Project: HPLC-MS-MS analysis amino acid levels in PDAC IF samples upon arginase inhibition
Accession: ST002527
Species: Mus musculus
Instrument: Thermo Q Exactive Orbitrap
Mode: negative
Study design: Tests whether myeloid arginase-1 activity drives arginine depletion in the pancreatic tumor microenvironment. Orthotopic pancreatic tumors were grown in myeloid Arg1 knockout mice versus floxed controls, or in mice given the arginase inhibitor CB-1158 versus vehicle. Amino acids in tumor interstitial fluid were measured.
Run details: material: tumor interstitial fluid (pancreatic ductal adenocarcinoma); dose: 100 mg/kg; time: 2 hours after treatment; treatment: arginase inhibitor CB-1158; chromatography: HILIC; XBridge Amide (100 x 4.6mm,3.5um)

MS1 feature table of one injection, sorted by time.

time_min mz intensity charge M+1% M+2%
0.11 116.929 6.8e5 - - -
0.11 153.869 4.8e5 - - -
0.11 155.866 2.9e5 - - -
0.11 66.010 1.3e5 - - -
0.11 86.000 1.2e5 - - -
0.11 162.940 9.9e4 - - -
0.11 213.880 8.9e4 - - -
0.11 209.949 6.9e4 - - -
0.11 130.992 6.5e4 - - -
0.11 182.930 2.7e4 - - -
0.21 169.878 7.0e4 - - -
0.21 134.900 2.7e4 - - -
0.21 60.020 2.6e4 - - -
0.23 156.998 7.3e4 - - -
0.23 140.955 2.4e4 - - -
0.26 162.866 3.5e4 - - -
0.26 143.036 2.4e4 - - -
0.29 167.837 3.2e5 - - -
0.31 114.921 2.0e4 - - -
0.33 116.934 1.6e5 - - -
0.36 125.900 5.5e5 - - -
0.36 127.897 1.3e5 - - -
0.36 214.833 2.2e4 - - -
0.36 223.798 2.2e4 - - -
0.38 194.906 3.3e5 - - -
0.38 134.900 2.5e4 - - -
0.41 169.834 4.0e5 - - -
0.41 195.906 5.0e4 - - -
0.41 114.921 2.3e4 - - -
0.44 158.871 8.7e4 - - -
0.44 160.868 8.0e4 - - -
0.46 156.998 7.1e4 - - -
0.49 141.012 5.9e4 - - -
0.51 171.832 1.7e5 - - -
0.51 237.952 2.1e4 - - -
0.54 268.779 2.0e4 - - -
0.59 169.878 7.0e4 - - -
0.59 141.012 6.5e4 - - -
0.59 119.031 2.7e4 - - -
0.61 178.843 2.2e4 - - -
